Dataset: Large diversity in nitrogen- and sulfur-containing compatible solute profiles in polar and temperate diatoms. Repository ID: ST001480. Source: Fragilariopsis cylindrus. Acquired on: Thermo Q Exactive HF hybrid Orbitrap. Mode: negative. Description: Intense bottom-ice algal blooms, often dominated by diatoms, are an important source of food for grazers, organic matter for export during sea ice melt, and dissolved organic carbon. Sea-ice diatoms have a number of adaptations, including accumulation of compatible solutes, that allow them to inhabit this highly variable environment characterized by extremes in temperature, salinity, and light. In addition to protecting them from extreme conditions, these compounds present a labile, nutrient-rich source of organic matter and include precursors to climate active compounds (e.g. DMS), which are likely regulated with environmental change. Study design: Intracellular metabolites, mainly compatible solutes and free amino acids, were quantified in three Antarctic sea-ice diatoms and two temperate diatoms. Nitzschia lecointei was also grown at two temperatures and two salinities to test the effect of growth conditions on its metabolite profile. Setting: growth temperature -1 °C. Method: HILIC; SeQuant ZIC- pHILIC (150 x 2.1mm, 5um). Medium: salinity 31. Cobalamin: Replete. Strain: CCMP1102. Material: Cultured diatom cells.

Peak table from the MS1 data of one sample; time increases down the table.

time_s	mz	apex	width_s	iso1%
637	136.032	1.2e5	17	-
638	118.040	3.9e5	7	-
638	298.973	2.4e5	9	-
639	158.008	4.0e5	79	-
639	453.928	3.1e5	8	-
639	171.012	2.4e5	22	-
639	418.002	1.8e5	5	-
639	119.060	9.5e4	6	-
640	78.966	3.8e5	10	-
640	115.075	1.9e5	49	-
640	298.115	1.8e5	11	-
640	195.905	1.6e5	13	-
640	141.001	1.5e5	38	-
640	364.890	1.4e5	5	-
641	124.990	4.9e5	16	-
641	96.984	3.5e5	14	-
641	288.909	3.1e5	8	-
641	265.048	1.6e5	4	-
642	61.115	6.8e5	5	-
642	292.892	6.6e5	8	-
642	233.924	3.4e5	7	-
642	156.943	3.2e5	12	-
642	234.922	2.3e5	7	-
642	369.994	2.2e5	6	-
642	293.891	1.7e5	9	-
642	80.916	1.6e5	40	-
642	87.019	1.3e5	5	-
643	286.912	6.9e5	9	-
643	292.017	6.8e5	10	-
643	210.931	6.1e5	11	-
643	155.946	5.0e5	12	-
643	194.940	2.5e5	10	-
643	209.934	1.7e5	13	-
643	117.928	1.3e5	8	-
643	254.698	1.1e5	8	-
644	174.954	7.3e5	13	-
644	77.968	4.1e5	13	-
644	217.030	2.4e5	16	-
644	235.954	2.1e5	17	-
644	136.936	1.7e5	12	-
644	171.138	1.1e5	12	-
645	215.033	6.7e5	15	-
645	450.105	1.9e5	12	-
645	272.884	1.6e5	16	-
645	143.034	1.5e5	19	-
645	87.044	1.7e5	30	-
646	121.051	7.6e5	4	-
646	118.040	5.5e5	4	-
646	171.067	5.5e5	5	-
646	157.051	5.5e5	5	-
646	159.067	4.2e5	4	-
646	73.028	2.0e5	52	-
646	92.049	2.0e5	76	-
646	84.008	1.8e5	68	-
646	97.040	1.5e5	8	-
646	88.003	1.4e5	9	-
647	274.141	2.0e5	18	-
647	72.992	1.7e5	26	-
647	78.918	1.4e5	14	-
648	60.869	7.1e5	27	-
648	404.559	2.9e5	4	-
648	346.106	2.3e5	21	-
648	227.503	2.3e5	40	-
648	101.060	1.4e5	32	-
649	514.066	3.0e5	13	-
649	179.056	1.9e5	13	-
649	202.083	1.3e5	9	-
650	437.090	4.3e5	16	-
651	304.145	4.4e5	14	-
651	214.081	2.2e5	17	-
651	115.039	1.4e5	61	-
651	526.126	1.2e5	8	-
651	135.067	1.1e5	9	-
652	92.024	7.6e5	20	-
652	68.013	6.9e5	4	-
652	148.051	6.6e5	18	-
652	134.035	6.2e5	4	-
652	82.040	5.8e5	4	-
652	66.009	5.0e5	10	-
652	122.035	4.8e5	4	-
652	111.055	4.1e5	7	-
652	110.035	4.0e5	8	-
652	147.067	3.9e5	20	-
652	65.997	3.8e5	19	-
652	189.077	3.5e5	8	-
652	162.067	3.5e5	11	-
652	214.120	3.1e5	18	-
652	99.019	3.1e5	6	-
652	138.066	2.8e5	23	-
652	438.086	2.6e5	14	-
652	108.019	2.6e5	24	-
652	96.056	2.5e5	5	-
652	116.024	2.4e5	11	-
652	97.040	2.3e5	12	-
652	187.061	2.1e5	22	-
652	125.035	2.1e5	21	-
652	146.072	2.0e5	19	-
652	108.056	2.0e5	18	-
652	173.082	2.0e5	36	-
652	190.073	1.9e5	15	-
652	202.073	1.6e5	5	-
652	539.270	1.5e5	4	-
652	164.082	1.5e5	14	-
652	115.003	1.4e5	23	-
653	88.003	1.5e5	32	-
654	61.004	3.6e5	16	-
654	148.952	9.4e4	14	-
655	547.236	6.0e5	13	-
655	406.210	3.0e5	11	-
655	418.190	1.4e5	11	-
655	191.056	1.1e5	6	-
655	136.051	6.4e5	15	-
655	82.029	5.5e5	7	-
655	105.045	5.4e5	19	-
655	284.105	4.4e5	18	-
655	123.055	4.4e5	20	-
655	150.066	4.0e5	15	-
655	107.024	3.7e5	25	-
655	86.024	3.6e5	29	-
655	318.081	1.6e5	17	-
655	170.129	1.5e5	6	-
655	166.061	1.3e5	7	-
655	206.163	8.3e4	5	-
656	60.983	7.1e5	5	-
656	131.035	5.5e5	5	-
656	120.056	5.4e5	16	-
656	163.062	4.9e5	18	-
656	130.040	4.8e5	14	-
656	218.133	1.9e5	15	-
656	172.062	1.4e5	17	-
656	117.018	1.0e5	6	-
657	72.992	1.6e5	17	-
657	94.029	1.3e5	14	-
658	61.027	3.0e5	14	-
658	324.098	1.1e5	14	-
659	61.115	7.5e5	23	-
659	107.043	3.7e5	15	-
659	93.045	1.8e5	19	-
659	548.239	1.4e5	13	-
659	179.056	1.4e5	19	-
659	183.067	1.0e5	8	-
660	81.045	4.6e5	15	-
660	95.024	2.8e5	5	-
660	227.506	2.2e5	15	-
660	137.035	2.1e5	19	-
660	161.056	1.8e5	16	-
660	146.035	1.3e5	16	-
660	191.093	1.1e5	10	-
660	404.560	1.0e5	4	-
660	112.984	9.7e4	6	-
661	283.265	4.8e5	146	-
661	60.967	3.4e5	5	-
661	113.023	2.4e5	28	-
661	207.051	1.9e5	15	-
661	194.939	1.2e5	9	-
662	427.123	5.7e5	10	-
662	288.121	4.7e5	13	-
662	89.023	3.0e5	34	-
662	198.078	1.9e5	27	-
663	60.957	2.6e5	16	-
663	242.052	1.0e5	4	-
664	259.013	1.2e5	12	-
664	418.133	1.2e5	8	-
664	283.638	8.7e4	8	-
665	124.990	3.3e5	17	-
665	88.987	1.3e5	6	-
666	91.058	4.6e5	13	-
666	60.980	2.4e5	20	-
666	493.282	2.2e5	9	-
666	130.050	1.7e5	13	-
667	60.869	6.8e5	10	-
667	333.070	3.0e5	11	-
668	255.233	5.3e5	146	-
668	272.173	3.2e5	13	-
668	410.215	1.8e5	7	-
668	87.019	1.0e5	10	-
669	61.027	3.0e5	11	-
669	149.046	1.3e5	11	-
670	138.019	1.1e5	9	-
671	306.032	1.2e5	9	-
672	314.134	1.6e5	13	-
672	191.056	1.0e5	13	-
673	260.126	4.2e5	12	-
673	483.292	2.5e5	12	-
673	231.148	2.4e5	13	-
673	186.161	2.3e5	12	-
673	187.062	2.0e5	5	-
673	125.899	8.5e4	12	-
673	317.162	4.5e5	14	-
673	252.133	2.9e5	11	-
673	114.935	2.5e5	13	-
674	60.869	6.8e5	13	-
674	461.310	4.3e5	8	-
674	112.039	1.5e5	27	-
675	156.114	2.3e5	14	-
675	292.017	2.0e5	20	-
675	384.187	1.8e5	7	-
676	61.001	7.0e5	4	-
676	124.006	4.8e5	11	-
676	87.044	1.2e5	11	-
677	61.017	2.5e5	17	-
677	61.005	2.1e5	17	-
677	153.027	1.3e5	4	-
678	114.019	3.4e5	21	-
678	305.012	2.5e5	20	-
678	405.118	1.7e5	18	-
678	188.067	9.4e4	9	-
679	398.203	4.2e5	7	-
679	161.045	3.4e5	32	-
679	376.221	2.4e5	5	-
679	181.014	2.4e5	13	-
679	166.022	1.4e5	13	-
680	72.008	1.8e5	10	-
680	191.056	1.4e5	27	-
681	101.071	1.7e5	13	-
681	124.051	2.3e5	7	-
681	66.009	2.2e5	11	-
681	291.132	1.6e5	6	-
681	93.008	1.6e5	6	-
682	61.115	7.2e5	6	-
682	299.098	4.1e5	13	-
682	61.027	3.4e5	40	-
682	119.053	1.9e5	20	-
682	146.058	1.5e5	14	-
682	141.001	1.1e5	13	-
683	136.051	4.1e5	18	-
683	190.073	1.7e5	8	-
683	207.036	1.4e5	15	-
684	145.051	7.4e5	13	-
684	148.051	4.3e5	8	-
684	171.067	4.2e5	10	-
684	118.040	3.9e5	10	-
684	162.067	2.5e5	10	-
684	99.019	2.1e5	14	-
684	61.998	2.1e5	11	-
684	177.078	2.0e5	10	-
684	125.035	1.7e5	11	-
684	198.078	1.7e5	9	-
684	111.019	1.5e5	13	-
684	202.073	1.4e5	18	-
684	148.952	1.3e5	13	-
684	146.072	1.3e5	13	-
685	227.504	2.1e5	24	-
685	108.019	1.8e5	11	-
685	97.040	1.3e5	17	-
685	153.027	1.1e5	9	-
686	167.043	7.1e5	17	-
686	407.194	1.8e5	11	-
686	402.165	1.2e5	8	-
687	473.163	2.0e5	9	-
687	232.925	1.1e5	10	-
687	219.175	9.5e4	9	-
688	78.966	1.2e5	8	-
689	487.179	3.6e5	13	-
689	201.019	1.5e5	14	-
690	215.067	4.0e5	10	-
690	138.066	1.9e5	17	-
690	256.096	3.7e5	12	-
690	61.006	1.9e5	9	-
690	148.032	1.3e5	6	-
691	61.115	6.6e5	8	-
691	197.022	3.3e5	13	-
691	144.066	1.5e5	14	-
691	87.019	1.3e5	8	-
691	174.954	8.7e4	14	-
692	173.957	1.9e5	18	-
692	101.060	1.2e5	22	-
693	80.916	1.8e5	4	-
694	341.110	1.5e5	16	-
694	161.056	1.4e5	7	-
695	73.028	1.8e5	17	-
695	390.182	1.3e5	9	-
695	105.935	1.2e5	29	-
696	111.008	2.2e5	39	-
696	278.001	1.9e5	4	-
696	112.998	1.4e5	16	-
697	60.869	6.8e5	12	-
697	113.023	2.2e5	34	-
697	227.502	1.6e5	6	-
699	209.030	5.3e5	16	-
699	152.001	2.1e5	12	-
699	252.019	2.1e5	10	-
699	533.136	1.8e5	15	-
699	320.011	1.7e5	8	-
699	116.933	1.4e5	12	-
699	192.023	1.2e5	21	-
699	92.024	7.2e5	6	-
699	82.040	5.8e5	6	-
699	136.051	5.6e5	5	-
699	177.078	2.7e5	6	-
699	121.040	2.2e5	22	-
699	60.978	2.1e5	26	-
699	116.024	1.6e5	6	-
700	60.869	7.2e5	8	-
700	118.040	6.5e5	6	-
700	120.056	6.4e5	5	-
700	105.045	6.3e5	5	-
700	130.040	6.0e5	5	-
700	171.067	5.8e5	4	-
700	163.062	5.4e5	5	-
700	134.035	4.5e5	4	-
700	159.067	3.7e5	8	-
700	210.008	2.5e5	13	-
700	144.056	2.5e5	6	-
700	173.083	2.0e5	8	-
700	184.063	1.5e5	6	-
700	96.969	1.3e5	10	-
700	172.062	1.1e5	6	-
701	131.035	7.0e5	6	-
701	157.051	6.1e5	6	-
701	61.005	3.8e5	5	-
701	85.028	3.1e5	44	-
701	276.019	2.7e5	13	-
701	202.073	2.3e5	29	-
701	256.237	1.2e5	6	-
702	61.036	3.4e5	38	-
702	149.008	1.6e5	7	-
702	342.998	1.2e5	6	-
703	339.037	1.6e5	6	-
704	171.499	2.5e5	10	-
704	213.074	1.8e5	9	-
704	115.075	1.7e5	15	-
704	487.094	1.3e5	5	-
705	657.100	1.5e5	8	-
705	245.971	1.3e5	4	-
708	60.869	6.4e5	9	-
708	352.146	6.1e5	12	-
708	395.032	3.4e5	13	-
708	339.904	2.6e5	90	-
708	545.177	2.2e5	17	-
708	146.501	1.4e5	7	-
708	131.035	6.0e5	9	-
708	486.090	5.6e5	10	-
708	134.035	4.4e5	10	-
708	60.957	3.4e5	44	-
708	147.067	2.8e5	13	-
708	172.062	2.4e5	8	-
708	116.024	1.7e5	6	-
708	145.591	1.4e5	7	-
709	147.042	5.0e5	10	-
709	499.200	4.6e5	12	-
709	61.017	4.4e5	12	-
709	162.066	3.4e5	13	-
709	149.046	2.4e5	11	-
709	60.967	2.4e5	40	-
709	125.035	1.6e5	14	-
709	216.089	1.4e5	7	-
710	202.003	3.8e5	14	-
710	489.167	2.0e5	19	-
710	174.040	1.7e5	7	-
710	487.345	1.6e5	12	-
711	316.085	2.2e5	12	-
711	487.364	1.8e5	14	-
712	171.011	2.3e5	35	-
712	213.074	2.3e5	11	-
712	115.075	1.6e5	17	-
712	112.998	1.5e5	13	-
712	353.028	1.4e5	15	-
712	101.060	1.3e5	9	-
713	343.995	6.7e5	9	-
713	331.046	3.7e5	12	-
713	226.054	2.8e5	128	-
713	173.092	2.5e5	9	-
713	87.044	2.3e5	17	-
713	92.049	2.1e5	36	-
714	164.011	7.1e5	12	-
714	662.104	4.9e5	12	40
714	74.024	4.3e5	17	-
714	337.063	4.2e5	12	-
714	90.009	4.2e5	11	-
714	60.947	4.0e5	28	-
714	61.003	3.9e5	9	-
714	476.084	3.7e5	10	-
714	163.039	3.3e5	7	-
714	245.971	2.3e5	8	-
714	293.100	2.2e5	10	-
714	89.013	1.5e5	9	-
714	116.933	1.3e5	8	-
714	158.046	1.0e5	6	-
715	182.012	3.5e5	10	-
715	214.080	2.1e5	64	-
715	91.054	1.3e5	8	-
715	124.990	1.2e5	5	-
716	337.907	4.5e5	188	-
717	61.005	2.5e5	8	-
717	217.083	2.3e5	12	-
717	181.050	2.1e5	8	-
718	125.035	1.8e5	22	-
718	96.969	1.0e5	16	-
719	61.115	7.6e5	6	-
719	486.187	7.4e5	7	-
719	60.869	6.8e5	7	-
719	194.905	1.9e5	18	-
719	119.024	1.6e5	6	-
719	323.048	1.6e5	5	-
719	247.094	1.5e5	9	-
719	183.970	1.3e5	10	-
719	207.051	9.9e4	9	-
719	131.035	7.3e5	4	-
719	474.147	6.2e5	10	20
